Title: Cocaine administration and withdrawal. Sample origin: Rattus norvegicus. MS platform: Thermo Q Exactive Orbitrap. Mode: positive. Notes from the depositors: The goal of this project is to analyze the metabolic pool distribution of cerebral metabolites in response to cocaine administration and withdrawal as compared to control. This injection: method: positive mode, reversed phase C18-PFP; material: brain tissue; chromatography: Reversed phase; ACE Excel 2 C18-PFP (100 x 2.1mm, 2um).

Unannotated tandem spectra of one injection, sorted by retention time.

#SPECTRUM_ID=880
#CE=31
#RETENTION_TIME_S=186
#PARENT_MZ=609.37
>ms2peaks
478.08=9.7
538.42=19.1
559.08=11.1
560.12=9.4
566.07=16.4
568.72=100.0
577.18=23.3
595.19=25.6
598.89=17.1
599.69=33.8
$$$$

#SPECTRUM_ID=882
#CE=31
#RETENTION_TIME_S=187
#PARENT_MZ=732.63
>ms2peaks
377.17=46.6
431.20=21.6
448.15=23.6
476.12=35.6
547.16=26.7
564.04=98.8
601.29=27.1
674.63=60.5
679.31=81.4
712.70=100.0
$$$$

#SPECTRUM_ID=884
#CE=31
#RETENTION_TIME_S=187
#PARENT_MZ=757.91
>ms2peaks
478.15=15.5
559.22=19.2
564.05=59.5
577.22=15.0
600.74=16.8
674.49=17.1
703.27=16.3
707.85=100.0
712.85=50.3
744.37=22.7
$$$$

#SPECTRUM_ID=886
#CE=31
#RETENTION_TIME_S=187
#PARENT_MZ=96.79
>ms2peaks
55.16=31.4
67.09=1.9
68.15=6.1
69.03=60.3
79.13=100.0
81.33=1.0
$$$$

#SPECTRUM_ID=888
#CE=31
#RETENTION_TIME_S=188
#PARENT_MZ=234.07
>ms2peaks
217.11=100.0
$$$$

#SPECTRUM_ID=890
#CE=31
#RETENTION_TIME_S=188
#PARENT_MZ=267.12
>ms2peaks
207.13=5.0
208.09=26.0
209.19=1.1
225.04=100.0
226.07=3.3
249.14=28.6
250.07=17.1
$$$$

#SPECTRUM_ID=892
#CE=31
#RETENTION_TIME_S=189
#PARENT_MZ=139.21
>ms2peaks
83.11=15.7
93.20=7.9
95.20=4.5
107.04=9.7
110.38=16.1
111.08=63.0
112.08=8.8
120.48=8.0
121.11=93.0
139.12=100.0
$$$$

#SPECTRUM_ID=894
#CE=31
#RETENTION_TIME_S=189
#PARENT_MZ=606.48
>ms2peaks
492.19=13.2
534.75=16.9
559.28=10.7
562.84=20.3
564.00=100.0
567.12=9.6
577.26=17.0
591.60=27.7
594.75=31.5
595.80=22.8
$$$$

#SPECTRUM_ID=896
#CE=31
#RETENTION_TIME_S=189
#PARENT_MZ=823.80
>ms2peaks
729.44=20.5
756.69=36.5
757.45=100.0
765.70=77.3
766.80=22.6
799.48=37.8
800.41=27.8
807.39=24.8
813.39=33.0
814.26=15.9
$$$$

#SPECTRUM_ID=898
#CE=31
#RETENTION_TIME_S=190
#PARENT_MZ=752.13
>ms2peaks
556.33=45.9
559.19=30.7
701.98=100.0
705.22=44.3
723.14=26.0
723.91=25.6
733.03=38.4
733.73=51.8
739.40=52.5
742.27=26.8
$$$$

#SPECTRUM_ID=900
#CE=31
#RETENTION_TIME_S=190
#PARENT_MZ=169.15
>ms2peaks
123.20=1.9
137.02=1.7
141.20=3.8
150.13=64.4
151.11=100.0
152.10=1.8
$$$$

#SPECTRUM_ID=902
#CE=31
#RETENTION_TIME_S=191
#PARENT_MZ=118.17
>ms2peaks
72.13=100.0
100.06=1.1
$$$$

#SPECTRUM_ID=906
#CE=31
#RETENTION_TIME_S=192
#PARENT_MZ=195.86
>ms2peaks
89.14=1.5
133.23=1.6
151.06=2.2
154.10=2.1
163.90=100.0
167.17=2.9
177.08=5.0
178.07=5.2
179.03=1.9
181.94=1.3
$$$$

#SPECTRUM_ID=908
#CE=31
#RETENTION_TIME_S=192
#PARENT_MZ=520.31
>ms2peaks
415.14=1.3
459.23=1.1
503.19=100.0
$$$$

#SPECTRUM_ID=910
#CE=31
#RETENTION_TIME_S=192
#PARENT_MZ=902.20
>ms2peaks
605.52=11.7
822.43=16.1
842.94=9.5
843.63=12.6
852.02=62.9
852.72=100.0
853.76=10.8
867.73=13.4
878.34=10.2
888.55=13.2
$$$$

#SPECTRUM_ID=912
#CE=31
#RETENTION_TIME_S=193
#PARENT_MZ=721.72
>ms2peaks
520.97=41.7
568.58=29.2
570.58=86.3
605.65=37.7
617.09=28.8
642.03=35.4
660.26=32.2
663.51=25.1
679.42=100.0
711.75=36.6
$$$$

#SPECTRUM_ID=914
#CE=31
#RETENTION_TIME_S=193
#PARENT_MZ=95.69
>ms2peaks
63.24=34.4
67.20=100.0
68.14=40.5
69.03=6.2
77.19=27.3
80.02=8.5
81.12=8.0
$$$$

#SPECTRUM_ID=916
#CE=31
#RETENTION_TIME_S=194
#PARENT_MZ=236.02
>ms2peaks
159.06=100.0
217.45=1.1
218.56=11.0
$$$$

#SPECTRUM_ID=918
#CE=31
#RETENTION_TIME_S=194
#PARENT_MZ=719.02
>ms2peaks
520.97=74.9
556.57=34.4
570.45=100.0
606.61=60.1
613.73=52.7
655.77=43.6
674.58=74.7
675.34=39.0
706.63=39.4
707.65=34.5
$$$$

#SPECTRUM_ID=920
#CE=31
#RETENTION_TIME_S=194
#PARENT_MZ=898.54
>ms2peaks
763.42=7.8
812.15=9.6
817.75=12.7
836.18=16.1
845.24=100.0
846.24=32.7
860.38=8.0
864.46=10.7
877.51=7.7
878.62=18.1
$$$$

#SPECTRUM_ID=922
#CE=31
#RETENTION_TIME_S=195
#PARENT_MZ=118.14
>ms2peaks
72.09=100.0
100.04=1.5
$$$$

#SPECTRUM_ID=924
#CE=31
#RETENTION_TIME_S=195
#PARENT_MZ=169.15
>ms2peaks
107.16=1.3
109.08=1.0
123.19=2.9
137.10=3.6
141.14=4.1
150.16=74.2
151.09=100.0
152.16=1.5
$$$$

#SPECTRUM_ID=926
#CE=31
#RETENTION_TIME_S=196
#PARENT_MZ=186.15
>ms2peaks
110.06=99.9
123.07=19.9
139.17=17.4
140.14=33.7
150.93=13.3
157.05=21.9
167.08=100.0
168.18=41.5
169.02=85.4
170.11=14.4
$$$$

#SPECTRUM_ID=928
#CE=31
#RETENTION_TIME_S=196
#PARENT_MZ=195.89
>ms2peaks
149.16=1.5
150.10=1.5
151.09=2.5
154.18=1.7
163.90=100.0
167.08=1.8
177.07=5.7
178.04=5.6
179.07=1.9
181.78=1.4
$$$$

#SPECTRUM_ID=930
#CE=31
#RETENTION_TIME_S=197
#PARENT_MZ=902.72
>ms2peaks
482.26=11.1
592.34=8.2
610.31=30.2
699.39=26.2
798.42=9.6
806.42=14.1
809.72=100.0
825.35=8.1
829.68=20.6
877.45=14.4
$$$$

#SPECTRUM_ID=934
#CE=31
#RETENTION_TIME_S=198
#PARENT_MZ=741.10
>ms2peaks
515.35=30.2
548.21=20.4
619.13=29.0
623.81=21.2
632.73=30.6
659.65=20.4
668.62=83.2
673.60=85.4
677.27=52.3
682.54=100.0
$$$$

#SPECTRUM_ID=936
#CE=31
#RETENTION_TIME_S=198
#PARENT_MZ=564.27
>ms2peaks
177.04=1.1
221.06=1.2
265.08=1.4
309.22=1.5
353.11=1.6
441.19=1.1
459.33=1.5
503.24=1.6
529.11=1.4
547.20=100.0
$$$$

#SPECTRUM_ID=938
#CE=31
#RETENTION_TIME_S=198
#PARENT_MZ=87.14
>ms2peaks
55.17=1.1
59.14=2.4
69.08=100.0
$$$$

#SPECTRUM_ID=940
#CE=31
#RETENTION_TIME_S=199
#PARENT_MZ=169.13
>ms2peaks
107.15=1.4
109.24=1.1
123.13=3.0
137.00=3.7
141.22=12.1
150.11=67.5
151.09=100.0
152.05=1.6
$$$$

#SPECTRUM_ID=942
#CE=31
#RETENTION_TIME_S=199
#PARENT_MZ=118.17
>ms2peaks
72.09=100.0
100.14=1.8
$$$$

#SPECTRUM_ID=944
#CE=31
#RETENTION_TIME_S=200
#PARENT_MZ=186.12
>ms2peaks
110.12=88.8
123.11=28.6
139.11=15.1
140.10=11.6
151.08=15.0
157.19=12.7
167.11=100.0
168.29=56.0
169.07=87.2
170.02=18.8
$$$$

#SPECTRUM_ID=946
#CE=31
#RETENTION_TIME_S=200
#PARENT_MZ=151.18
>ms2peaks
107.10=4.0
122.27=3.1
123.10=100.0
124.10=23.9
132.15=1.1
$$$$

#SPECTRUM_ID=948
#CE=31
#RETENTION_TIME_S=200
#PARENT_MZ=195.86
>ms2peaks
89.14=1.8
150.25=1.7
151.12=2.4
154.11=3.0
163.92=100.0
167.14=2.7
168.17=2.3
177.06=8.2
178.06=7.6
179.08=2.3
$$$$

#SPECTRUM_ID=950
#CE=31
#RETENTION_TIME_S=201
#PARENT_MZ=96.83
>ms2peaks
55.08=51.2
67.22=10.3
69.09=87.2
79.06=100.0
81.13=5.6
97.10=6.2
$$$$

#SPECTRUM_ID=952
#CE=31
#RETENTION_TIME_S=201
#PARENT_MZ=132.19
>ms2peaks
86.12=100.0
114.04=1.2
$$$$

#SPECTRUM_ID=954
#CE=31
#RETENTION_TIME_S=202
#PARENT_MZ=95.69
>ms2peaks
61.25=12.6
63.04=10.6
67.17=100.0
68.13=6.7
69.01=4.7
$$$$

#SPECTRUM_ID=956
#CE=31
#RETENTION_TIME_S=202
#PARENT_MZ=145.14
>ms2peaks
85.09=100.0
86.16=6.6
98.13=4.0
99.05=9.1
101.01=4.3
103.19=5.3
116.15=2.0
118.14=4.6
125.99=4.4
127.06=77.9
$$$$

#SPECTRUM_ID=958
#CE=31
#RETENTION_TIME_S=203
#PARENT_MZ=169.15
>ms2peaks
107.12=1.3
109.16=1.4
113.08=2.4
123.14=3.6
124.15=4.7
137.09=4.0
141.16=5.1
150.08=79.1
151.09=100.0
152.17=1.6
$$$$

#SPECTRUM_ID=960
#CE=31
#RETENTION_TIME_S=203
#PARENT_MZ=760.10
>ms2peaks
387.19=56.2
583.28=65.8
584.42=26.0
594.08=100.0
648.85=20.1
649.51=20.4
658.07=42.7
701.61=94.9
742.55=27.0
751.05=29.6
$$$$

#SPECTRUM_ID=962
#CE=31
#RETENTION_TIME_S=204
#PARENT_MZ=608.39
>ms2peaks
265.10=1.2
309.04=2.3
353.14=1.8
397.20=2.5
441.22=1.1
485.10=1.4
503.20=1.8
547.34=2.4
573.08=1.5
591.22=100.0
$$$$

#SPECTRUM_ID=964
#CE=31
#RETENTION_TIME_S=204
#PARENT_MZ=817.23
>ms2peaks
319.20=52.0
387.20=46.8
447.16=25.9
583.30=64.3
584.38=17.6
696.37=17.9
758.63=100.0
759.64=33.7
799.56=42.6
800.38=31.2
$$$$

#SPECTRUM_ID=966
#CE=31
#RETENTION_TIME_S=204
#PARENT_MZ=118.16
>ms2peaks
72.07=100.0
100.11=1.5
$$$$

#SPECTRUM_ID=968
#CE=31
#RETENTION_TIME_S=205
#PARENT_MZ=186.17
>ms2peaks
98.16=5.2
110.05=28.2
123.08=9.8
139.13=7.6
151.02=4.8
157.22=6.8
167.06=100.0
168.24=30.4
169.04=34.5
170.13=7.1
$$$$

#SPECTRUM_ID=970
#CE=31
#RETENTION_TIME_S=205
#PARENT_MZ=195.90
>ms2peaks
133.18=1.4
137.11=1.1
149.13=1.3
151.14=2.0
154.13=1.8
163.91=100.0
167.07=2.2
177.06=4.8
178.08=6.8
179.11=2.0
$$$$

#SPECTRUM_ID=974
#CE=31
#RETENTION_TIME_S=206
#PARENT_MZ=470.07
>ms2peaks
396.17=100.0
397.20=24.0
423.21=26.1
424.11=5.7
425.06=10.1
426.16=7.9
427.23=7.1
451.08=18.3
452.08=24.1
453.05=5.8
$$$$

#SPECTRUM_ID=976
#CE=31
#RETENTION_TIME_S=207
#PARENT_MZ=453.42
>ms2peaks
209.21=12.1
210.25=4.6
226.19=5.3
227.33=1.5
336.22=6.0
337.28=1.6
343.34=1.5
417.43=1.8
435.36=100.0
436.41=29.5
$$$$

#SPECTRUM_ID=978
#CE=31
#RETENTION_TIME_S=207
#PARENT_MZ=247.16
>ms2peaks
144.08=100.0
161.08=1.9
185.16=4.0
186.16=2.9
203.09=24.9
229.02=13.7
$$$$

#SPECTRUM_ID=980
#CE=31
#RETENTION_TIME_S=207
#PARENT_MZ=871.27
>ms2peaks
517.99=100.0
708.83=43.7
753.82=79.8
788.84=54.1
820.52=43.0
824.33=62.2
825.15=35.1
846.45=78.2
850.51=35.8
851.29=31.0
$$$$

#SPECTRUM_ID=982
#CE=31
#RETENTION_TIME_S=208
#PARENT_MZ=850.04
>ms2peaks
631.79=24.6
723.67=23.8
752.06=62.0
752.82=24.1
775.72=25.5
776.36=23.0
785.26=100.0
809.51=26.3
831.96=39.5
837.58=21.4
$$$$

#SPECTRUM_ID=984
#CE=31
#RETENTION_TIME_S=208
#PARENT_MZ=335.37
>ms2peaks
306.29=1.4
318.15=49.0
326.61=100.0
$$$$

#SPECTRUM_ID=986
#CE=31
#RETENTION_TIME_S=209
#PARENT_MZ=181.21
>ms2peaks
133.16=53.3
134.12=100.0
135.11=40.8
136.10=5.4
149.07=1.5
161.10=1.6
162.01=2.9
163.03=2.6
$$$$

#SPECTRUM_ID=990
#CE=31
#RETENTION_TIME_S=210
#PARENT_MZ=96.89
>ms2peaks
55.12=100.0
66.69=29.8
68.16=14.2
69.07=59.7
79.15=55.0
$$$$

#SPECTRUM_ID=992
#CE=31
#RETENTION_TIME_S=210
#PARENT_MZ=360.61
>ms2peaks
311.31=39.1
312.25=100.0
313.28=98.5
314.22=53.2
315.12=13.0
316.21=25.6
317.11=37.2
341.20=61.6
342.22=98.2
343.16=35.4
$$$$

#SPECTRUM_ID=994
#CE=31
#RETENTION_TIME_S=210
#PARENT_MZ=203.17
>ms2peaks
70.21=4.6
156.09=9.9
158.19=9.1
159.16=100.0
160.15=11.3
167.91=5.3
175.09=4.9
184.37=8.8
185.03=9.4
186.18=5.7
$$$$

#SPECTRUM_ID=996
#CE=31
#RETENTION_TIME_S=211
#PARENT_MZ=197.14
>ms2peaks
124.04=100.0
163.08=7.6
164.11=11.1
165.08=3.1
166.17=3.5
168.20=3.8
169.23=2.9
178.14=28.4
179.20=5.6
180.10=8.0
$$$$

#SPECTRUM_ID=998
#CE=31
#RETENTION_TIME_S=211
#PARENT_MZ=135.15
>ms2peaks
73.14=1.2
89.09=100.0
90.90=1.1
93.49=1.4
107.08=4.8
107.98=1.6
117.15=3.3
135.16=16.5
$$$$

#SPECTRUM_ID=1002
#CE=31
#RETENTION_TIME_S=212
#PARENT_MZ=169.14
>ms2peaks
107.14=2.0
109.15=1.1
123.13=3.5
137.00=3.5
141.15=6.8
150.15=83.7
151.09=100.0
152.08=1.5
$$$$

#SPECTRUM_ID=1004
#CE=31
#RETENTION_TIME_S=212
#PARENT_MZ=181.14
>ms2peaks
132.33=4.5
133.17=61.1
134.13=100.0
135.12=25.9
136.14=2.3
149.00=9.3
160.99=2.5
162.01=3.6
163.01=2.9
$$$$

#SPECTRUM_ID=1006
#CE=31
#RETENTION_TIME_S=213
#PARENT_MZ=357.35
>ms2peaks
340.18=82.2
348.63=100.0
$$$$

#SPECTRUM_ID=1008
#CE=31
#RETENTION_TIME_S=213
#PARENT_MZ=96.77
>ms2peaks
55.07=42.5
67.22=5.1
69.21=75.6
79.13=100.0
$$$$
